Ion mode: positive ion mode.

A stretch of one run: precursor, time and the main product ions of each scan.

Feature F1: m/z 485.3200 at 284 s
Large (over 20%): 226.2215, 102.0601, 86.1013, 84.0482
Small (up to 20%): 353.9837, 209.1954, 201.0338, 197.1338, 171.0428, 93.0745

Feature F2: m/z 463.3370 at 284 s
Large (over 20%): 223.1535, 183.1239, 145.1055, 143.0911, 133.1021, 131.0911, 121.1054, 105.0762, 93.0736, 91.0596

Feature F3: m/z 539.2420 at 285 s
Large (over 20%): 480.2201, 479.2206, 173.1015, 131.0756
Small (up to 20%): 539.2368, 465.7540, 465.2045, 378.0794, 356.3037, 117.0596

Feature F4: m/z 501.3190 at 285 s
Large (over 20%): 501.3204
Small (up to 20%): 296.1751, 230.2601, 217.0941, 194.0432, 182.1659, 167.0939, 145.0619, 136.0815, 117.0619

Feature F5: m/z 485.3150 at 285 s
Large (over 20%): 102.0601, 84.0490
Small (up to 20%): 327.6806, 226.2269, 197.1355, 191.1884, 132.1053, 121.1056, 86.0988, 85.0336

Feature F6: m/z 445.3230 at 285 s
Large (over 20%): 195.1261, 193.1042, 169.1085, 145.1070, 133.1055, 129.0740, 119.0898, 105.0741, 93.0748, 91.0594

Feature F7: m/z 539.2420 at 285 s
Large (over 20%): 539.2442, 479.2349, 479.2104, 465.2089, 173.1015, 135.0877, 131.0746, 117.0597
Small (up to 20%): 480.2394, 480.2130

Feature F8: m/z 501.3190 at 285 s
Large (over 20%): 501.3224
Small (up to 20%): 304.2278, 231.9386, 196.0915, 173.1030, 155.0847, 145.0679, 133.1053, 107.0912, 107.0556

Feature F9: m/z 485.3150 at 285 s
Large (over 20%): 226.2248, 102.0595, 84.0490
Small (up to 20%): 226.2482, 197.1321, 149.1400, 141.0726, 132.1049, 95.0880, 86.1019

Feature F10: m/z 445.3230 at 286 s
Large (over 20%): 183.1232, 181.1108, 169.1087, 145.1057, 143.0910, 119.0902, 105.0735, 95.0891, 93.0746, 91.0577

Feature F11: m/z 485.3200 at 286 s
Large (over 20%): 102.0603, 86.1032, 84.0484
Small (up to 20%): 277.0118, 226.2244, 197.1326, 163.1547, 132.1083, 121.1057, 85.0332

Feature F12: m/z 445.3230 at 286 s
Large (over 20%): 221.1400, 195.1228, 183.1221, 181.1077, 169.1043, 159.1218, 145.1077, 131.0893, 105.0745, 93.0751

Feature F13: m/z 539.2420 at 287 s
Large (over 20%): 539.2454, 479.2199, 465.2020, 173.1024, 131.0767, 117.0605
Small (up to 20%): 481.2210, 480.2286, 149.0453, 135.0878

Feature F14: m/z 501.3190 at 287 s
Large (over 20%): 501.3184, 173.1012
Small (up to 20%): 426.7988, 339.2635, 262.0917, 230.2592, 146.1116, 145.0735, 91.0552, 86.1005

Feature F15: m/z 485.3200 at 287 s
Large (over 20%): 226.2242, 102.0605, 86.0986, 84.0486
Small (up to 20%): 191.1836, 135.1221, 132.1055, 121.1033, 93.0705, 85.0475

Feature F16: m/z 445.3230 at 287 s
Large (over 20%): 183.1246, 169.1063, 157.1060, 145.1084, 131.0900, 119.0904, 105.0751, 95.0897, 93.0747, 91.0578

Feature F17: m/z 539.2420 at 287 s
Large (over 20%): 539.2433, 480.2175, 479.2176, 465.2041, 173.1037
Small (up to 20%): 376.1071, 145.0719, 135.0866, 131.0766, 117.0619

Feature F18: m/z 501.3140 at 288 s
Large (over 20%): 501.3188
Small (up to 20%): 442.0549, 434.1591, 357.0125, 293.2219, 231.9397, 173.1014, 117.0790, 107.0575, 97.1044

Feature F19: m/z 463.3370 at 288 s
Large (over 20%): 197.1369, 183.1260, 145.1080, 143.0907, 133.1062, 131.0898, 119.0903, 105.0747, 93.0751, 91.0574

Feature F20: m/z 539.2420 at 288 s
Large (over 20%): 539.2390, 480.2154, 479.2203, 173.1027, 117.0586
Small (up to 20%): 481.2204, 465.1990, 135.0878, 131.0749, 127.0499

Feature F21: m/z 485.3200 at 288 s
Large (over 20%): 102.0592, 84.0511
Small (up to 20%): 221.0812, 185.1427, 167.1911, 163.1469, 149.0897, 121.0808, 86.1020, 85.0523

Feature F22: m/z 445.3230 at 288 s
Large (over 20%): 183.1262, 157.1087, 145.1077, 133.1053, 131.0917, 119.0912, 105.0753, 93.0737, 91.0594, 79.0572

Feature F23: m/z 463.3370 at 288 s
Large (over 20%): 185.1388, 183.1255, 171.1217, 169.1102, 157.1068, 145.1065, 133.1079, 131.0905, 105.0757, 93.0737

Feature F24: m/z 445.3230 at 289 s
Large (over 20%): 195.1227, 183.1215, 145.1066, 143.0910, 131.0938, 119.0909, 105.0732, 95.0899, 93.0739, 91.0600

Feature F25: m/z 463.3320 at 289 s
Large (over 20%): 183.1247, 171.1226, 159.1243, 145.1058, 143.0908, 131.0896, 119.0904, 107.0898, 105.0745, 93.0759

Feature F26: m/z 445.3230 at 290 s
Large (over 20%): 209.1431, 183.1219, 171.1223, 145.1074, 133.1085, 131.0885, 119.0904, 117.0741, 105.0738, 91.0580

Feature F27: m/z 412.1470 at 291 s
Large (over 20%): 293.0875, 223.0074, 209.9986, 208.9914
Small (up to 20%): 294.0959, 251.0355, 237.0181, 224.0137, 211.0035, 169.9764

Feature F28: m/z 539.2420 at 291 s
Large (over 20%): 539.2401, 479.2210, 465.2113, 205.1995, 173.1016, 135.0878, 117.0588
Small (up to 20%): 486.7808, 277.1533, 174.1132

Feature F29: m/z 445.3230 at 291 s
Large (over 20%): 169.1087, 157.1071, 145.1063, 143.0900, 131.0935, 119.0901, 105.0748, 95.0891, 93.0744, 91.0604

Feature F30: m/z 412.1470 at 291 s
Large (over 20%): 293.0885, 237.0281, 223.0074, 209.9977, 208.9924
Small (up to 20%): 311.0987, 294.0909, 251.0382, 211.0075, 169.9811

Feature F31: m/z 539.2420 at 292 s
Large (over 20%): 479.2104, 465.2062, 173.1042, 117.0564
Small (up to 20%): 539.2473, 480.2041, 173.0873, 137.1062, 135.0909, 81.0733

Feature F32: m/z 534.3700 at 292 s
Large (over 20%): 534.3675, 137.0747
Small (up to 20%): 420.2874, 308.1293, 290.1205, 248.1095, 152.1168, 147.0593

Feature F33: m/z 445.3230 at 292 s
Large (over 20%): 197.1407, 157.1052, 145.1068, 133.1072, 131.0913, 119.0912, 105.0737, 95.0904, 93.0741, 91.0566

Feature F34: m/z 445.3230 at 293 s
Large (over 20%): 197.1372, 145.1068, 143.0909, 133.1044, 119.0922, 117.0745, 107.0900, 105.0749, 93.0745, 91.0586

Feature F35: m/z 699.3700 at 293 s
Large (over 20%): 173.1024, 135.0855
Small (up to 20%): 457.2522, 325.1898, 209.1245, 191.1136, 147.0851, 145.0726, 136.0896, 107.0539

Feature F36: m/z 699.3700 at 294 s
Large (over 20%): 135.0861
Small (up to 20%): 457.2507, 325.1935, 209.1239, 191.1152, 174.1073, 173.1025, 145.0701, 136.0902, 107.0544

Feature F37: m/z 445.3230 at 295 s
Large (over 20%): 211.1577, 183.1225, 169.1070, 145.1080, 143.0902, 131.0903, 107.0900, 105.0737, 93.0709, 91.0583

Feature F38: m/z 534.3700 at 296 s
Large (over 20%): 534.3662, 137.0739
Small (up to 20%): 420.2827, 392.2896, 308.1324, 290.1198, 266.1181, 248.1082, 194.0471, 138.0763

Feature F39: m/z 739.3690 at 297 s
Large (over 20%): 739.3624
Small (up to 20%): 541.6943, 507.1400, 505.1287, 436.0133, 405.3527, 390.0815, 367.2231, 201.0847, 86.0969

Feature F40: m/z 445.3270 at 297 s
Large (over 20%): 195.1221, 145.1075, 143.0935, 133.1046, 131.0906, 119.0909, 105.0744, 95.0888, 93.0760, 91.0578

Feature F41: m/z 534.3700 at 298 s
Large (over 20%): 534.3670, 137.0738
Small (up to 20%): 420.2832, 392.2882, 309.1320, 308.1319, 290.1225, 248.1086, 152.0366, 138.0771

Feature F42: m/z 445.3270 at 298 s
Large (over 20%): 207.1240, 195.1278, 183.1220, 157.1054, 145.1068, 119.0895, 105.0737, 93.0731, 91.0576, 79.0574

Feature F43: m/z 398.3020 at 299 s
Large (over 20%): 336.8961, 102.0613, 84.0488
Small (up to 20%): 318.8785, 137.1223, 131.0908, 114.0956, 98.1077, 97.1034, 95.0906

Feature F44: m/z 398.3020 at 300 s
Large (over 20%): 102.0607, 84.0494
Small (up to 20%): 381.1685, 297.3052, 171.0793, 159.0864, 119.0968, 97.1081, 93.0715, 88.0808

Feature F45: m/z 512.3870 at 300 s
Large (over 20%): 115.0913, 102.0594, 84.0488
Small (up to 20%): 116.0947, 97.0810, 70.0692

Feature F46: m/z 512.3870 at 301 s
Large (over 20%): 115.0913, 102.0593, 84.0487
Small (up to 20%): 116.0943, 97.0810, 70.0687

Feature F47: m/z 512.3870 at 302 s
Large (over 20%): 115.0914, 102.0598, 84.0487
Small (up to 20%): 268.2744, 116.0942, 97.0796, 70.0687

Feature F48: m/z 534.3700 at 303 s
Large (over 20%): 534.3680, 137.0744
Small (up to 20%): 420.2877, 392.2900, 308.1322, 290.1224, 248.1071, 138.0767

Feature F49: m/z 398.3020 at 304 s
Large (over 20%): 239.1015, 211.0836, 84.0482
Small (up to 20%): 383.2069, 284.1231, 184.0733, 119.0849, 109.1045, 107.0551, 91.0577

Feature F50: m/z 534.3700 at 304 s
Large (over 20%): 534.3677, 137.0742
Small (up to 20%): 421.2883, 420.2856, 392.2885, 309.1363, 308.1315, 290.1203, 248.1079, 138.0780

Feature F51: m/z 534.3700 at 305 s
Large (over 20%): 534.3658, 137.0741
Small (up to 20%): 421.2853, 420.2843, 392.2881, 308.1321, 290.1212, 266.1203, 248.1077, 138.0761

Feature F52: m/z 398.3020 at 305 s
Large (over 20%): 102.0620, 84.0496
Small (up to 20%): 296.3069, 288.1183, 266.1365, 264.9726, 241.9333, 188.1168, 86.0701, 82.0689

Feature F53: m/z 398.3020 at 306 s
Large (over 20%): 234.0868, 102.0600, 84.0483
Small (up to 20%): 359.9992, 306.2993, 219.1224, 185.1476, 154.1369, 150.1263, 136.0647

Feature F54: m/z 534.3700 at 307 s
Large (over 20%): 534.3686, 137.0745
Small (up to 20%): 421.2871, 420.2856, 393.2884, 392.2894, 308.1331, 290.1182, 147.0581, 138.0787

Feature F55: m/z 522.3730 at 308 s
Large (over 20%): 184.0804, 125.0063, 114.0967, 104.1115, 86.1010
Small (up to 20%): 313.2856, 115.0978, 105.1164, 95.0926

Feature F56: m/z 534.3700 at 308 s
Large (over 20%): 534.3684, 137.0741
Small (up to 20%): 516.3514, 420.2825, 392.2894, 308.1309, 290.1228, 266.1216, 248.1085, 138.0761

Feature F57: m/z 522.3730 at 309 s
Large (over 20%): 184.0807, 125.0051, 114.0967, 104.1120, 86.1014
Small (up to 20%): 313.2829, 185.0850, 166.0706

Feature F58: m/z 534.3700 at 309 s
Large (over 20%): 534.3663, 137.0738
Small (up to 20%): 420.2843, 393.2864, 392.2943, 309.1266, 308.1322, 290.1167, 248.1047, 194.0521

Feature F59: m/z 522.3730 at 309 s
Large (over 20%): 184.0800, 125.0052, 114.0965, 104.1116, 86.1013
Small (up to 20%): 313.2886, 166.0670, 105.1165

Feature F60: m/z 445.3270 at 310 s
Large (over 20%): 235.1620, 183.1178, 145.1072, 143.0879, 133.1059, 131.0920, 107.0890, 105.0751, 95.0888, 91.0592

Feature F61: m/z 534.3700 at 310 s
Large (over 20%): 534.3687, 137.0726
Small (up to 20%): 516.3640, 474.8079, 421.2851, 420.2932, 392.2851, 308.1324, 290.1189, 194.0522

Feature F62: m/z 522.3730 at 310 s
Large (over 20%): 184.0804, 125.0059, 114.0954, 104.1120, 86.1016
Small (up to 20%): 313.2856, 191.1559, 185.0862, 166.0642

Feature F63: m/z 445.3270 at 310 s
Large (over 20%): 185.1397, 183.1255, 157.1070, 155.0903, 145.1063, 131.0905, 119.0915, 117.0746, 105.0751, 93.0751

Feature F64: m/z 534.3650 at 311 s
Large (over 20%): 534.3682, 137.0749
Small (up to 20%): 421.2963, 420.2867, 392.2851, 308.1321, 281.1526, 266.1216, 249.1253, 249.0929

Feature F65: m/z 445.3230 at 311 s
Large (over 20%): 209.1399, 183.1257, 159.1253, 145.1086, 133.1072, 121.1056, 119.0911, 107.0890, 105.0743, 93.0740

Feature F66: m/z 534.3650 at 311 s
Large (over 20%): 534.3651, 137.0735
Small (up to 20%): 457.7899, 456.8055, 420.2810, 393.2857, 308.1302, 248.1064, 138.0779, 112.0777

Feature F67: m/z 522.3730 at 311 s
Large (over 20%): 184.0804, 125.0055, 104.1112
Small (up to 20%): 313.2867, 166.0686, 135.1231, 121.1030, 114.0957, 105.1164, 86.1007

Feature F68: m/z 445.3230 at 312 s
Large (over 20%): 445.3252, 169.1078, 155.0909, 145.1077, 143.0932, 131.0917, 119.0918, 105.0732, 93.0740, 91.0599

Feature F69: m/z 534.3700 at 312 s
Large (over 20%): 534.3704, 137.0737
Small (up to 20%): 474.8181, 392.2894, 308.1335, 290.1196, 266.1129, 248.1160, 203.0822, 121.1054

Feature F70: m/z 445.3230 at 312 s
Large (over 20%): 445.3277, 209.1398, 195.1226, 171.1253, 145.1076, 143.0909, 131.0905, 105.0757, 93.0740, 91.0600

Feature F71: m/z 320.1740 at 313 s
Large (over 20%): 184.1185, 172.1173, 171.1096, 170.1029, 157.0944, 156.0883, 103.0587, 91.0589
Small (up to 20%): 228.1103, 183.1115

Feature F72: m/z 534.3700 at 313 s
Large (over 20%): 534.3688, 308.1353, 137.0745
Small (up to 20%): 516.3625, 474.8263, 392.2933, 290.1182, 182.0929, 147.0937, 138.0772

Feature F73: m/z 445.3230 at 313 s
Large (over 20%): 445.3264, 195.1210, 183.1283, 169.1073, 131.0909, 119.0869, 107.0900, 105.0739, 93.0748, 91.0590

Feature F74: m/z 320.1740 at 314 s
Large (over 20%): 184.1192, 172.1189, 171.1100, 170.1030, 156.0869, 103.0581
Small (up to 20%): 228.1095, 182.1008, 157.0939, 91.0581

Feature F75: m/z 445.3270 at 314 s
Large (over 20%): 445.3271, 223.1512, 195.1243, 145.1086, 143.0872, 133.1080, 119.0897, 117.0759, 105.0732, 91.0588

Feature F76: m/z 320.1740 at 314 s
Large (over 20%): 172.1176, 171.1095, 170.1023, 156.0895, 103.0590, 91.0585
Small (up to 20%): 228.1082, 184.1183, 182.1038, 157.0952

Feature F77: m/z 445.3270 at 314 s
Large (over 20%): 445.3279, 195.1210, 145.1073, 143.0897, 131.0885, 119.0920, 105.0744, 95.0906, 93.0752, 91.0588

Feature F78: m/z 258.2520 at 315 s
Large (over 20%): 240.2398, 230.2542, 212.2426, 72.0482
Small (up to 20%): 241.2478, 170.0786, 108.0826, 86.0647, 67.0598, 62.0630

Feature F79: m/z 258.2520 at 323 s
Large (over 20%): 231.2500, 230.2585, 212.2476, 121.9632, 72.0484
Small (up to 20%): 240.2526, 130.0660, 93.0570, 73.0471, 62.0653

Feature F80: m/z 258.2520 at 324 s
Large (over 20%): 240.2406, 230.2573, 212.2438, 72.0476
Small (up to 20%): 204.1549, 161.0936, 133.1038, 118.9275, 90.0557, 86.0649

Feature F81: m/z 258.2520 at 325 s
Large (over 20%): 240.2426, 230.2545, 212.2456, 93.0359, 72.0470
Small (up to 20%): 219.9292, 213.2514, 118.9370, 85.1077, 73.0487

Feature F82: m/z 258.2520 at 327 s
Large (over 20%): 240.2433, 230.2537, 212.2470, 86.0626, 72.0500
Small (up to 20%): 213.2520, 198.9405, 140.0541, 136.9255, 71.0897

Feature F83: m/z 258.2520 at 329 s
Large (over 20%): 230.2603, 212.2409, 107.0546, 72.0467
Small (up to 20%): 217.2188, 213.0332, 188.1195, 129.0712, 91.0617, 85.1020

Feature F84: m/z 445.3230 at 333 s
Large (over 20%): 221.1410, 169.1078, 145.1078, 133.1052, 119.0936, 117.0772, 105.0755, 95.0895, 93.0740, 91.0588

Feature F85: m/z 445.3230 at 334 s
Large (over 20%): 195.1247, 171.1239, 169.1081, 145.1070, 143.0896, 133.1060, 131.0909, 119.0902, 107.0897, 105.0746

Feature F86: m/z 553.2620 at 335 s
Large (over 20%): 553.2579, 494.2244, 493.2364, 479.2052, 416.0753, 390.1274, 173.1031, 171.1179, 131.0751, 117.0577

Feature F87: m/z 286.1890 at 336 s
Large (over 20%): 184.1192, 171.1095, 170.1032, 156.0872
Small (up to 20%): 196.1200, 172.1159, 169.0962, 157.0940, 129.0759, 128.0670

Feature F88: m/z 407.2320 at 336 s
Large (over 20%): 407.2312, 101.0870
Small (up to 20%): 362.1414, 352.0129, 349.8380, 338.8643, 211.0000, 192.1473, 87.0543, 86.1018

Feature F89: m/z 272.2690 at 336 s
Large (over 20%): 230.2557, 212.2435
Small (up to 20%): 231.2576, 179.1166, 169.0964, 87.0666, 87.0478, 86.0693, 71.0881

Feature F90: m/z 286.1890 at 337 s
Large (over 20%): 171.1103, 170.1034, 156.0871
Small (up to 20%): 196.1205, 184.1189, 182.1059, 172.1170, 169.0959, 157.0958, 155.0868

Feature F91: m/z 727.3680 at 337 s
Large (over 20%): 173.1024, 135.0858, 117.0608
Small (up to 20%): 457.2517, 325.1907, 191.1138, 174.1054, 147.0862, 136.0897, 107.0535

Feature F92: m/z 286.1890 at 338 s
Large (over 20%): 172.1167, 171.1110, 170.1030, 156.0864
Small (up to 20%): 198.1373, 196.1184, 185.1258, 184.1192, 157.0947, 129.0748

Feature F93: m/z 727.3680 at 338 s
Large (over 20%): 173.1028, 135.0863, 117.0600, 107.0541
Small (up to 20%): 457.2535, 191.1141, 174.1050, 147.0859, 145.0712, 136.0893

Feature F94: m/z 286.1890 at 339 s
Large (over 20%): 184.1191, 172.1156, 171.1103, 170.1032, 156.0874
Small (up to 20%): 286.1921, 240.1805, 169.0979, 157.0935, 128.0638

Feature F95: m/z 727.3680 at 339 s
Large (over 20%): 173.1024, 135.0859, 117.0598
Small (up to 20%): 457.2530, 325.1860, 233.1270, 191.1136, 145.0705, 136.0898, 107.0542

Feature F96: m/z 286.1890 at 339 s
Large (over 20%): 184.1189, 171.1100, 170.1027, 157.0930
Small (up to 20%): 240.1828, 198.9378, 172.1168, 168.0902, 156.0887, 155.0948

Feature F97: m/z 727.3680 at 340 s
Large (over 20%): 173.1028, 135.0860, 117.0594, 107.0527
Small (up to 20%): 457.2502, 325.1906, 191.1138, 147.0860, 145.0705, 136.0899

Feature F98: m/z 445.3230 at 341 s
Large (over 20%): 195.1244, 181.1052, 145.1062, 143.0903, 131.0912, 107.0896, 105.0741, 95.0904, 93.0747, 91.0581

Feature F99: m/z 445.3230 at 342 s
Large (over 20%): 197.1393, 195.1236, 183.1220, 155.0926, 145.1055, 143.0912, 131.0908, 119.0903, 105.0741, 93.0754

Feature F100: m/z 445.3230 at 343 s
Large (over 20%): 195.1207, 185.1378, 183.1238, 145.1063, 131.0911, 129.0748, 119.0925, 107.0891, 105.0748, 93.0751
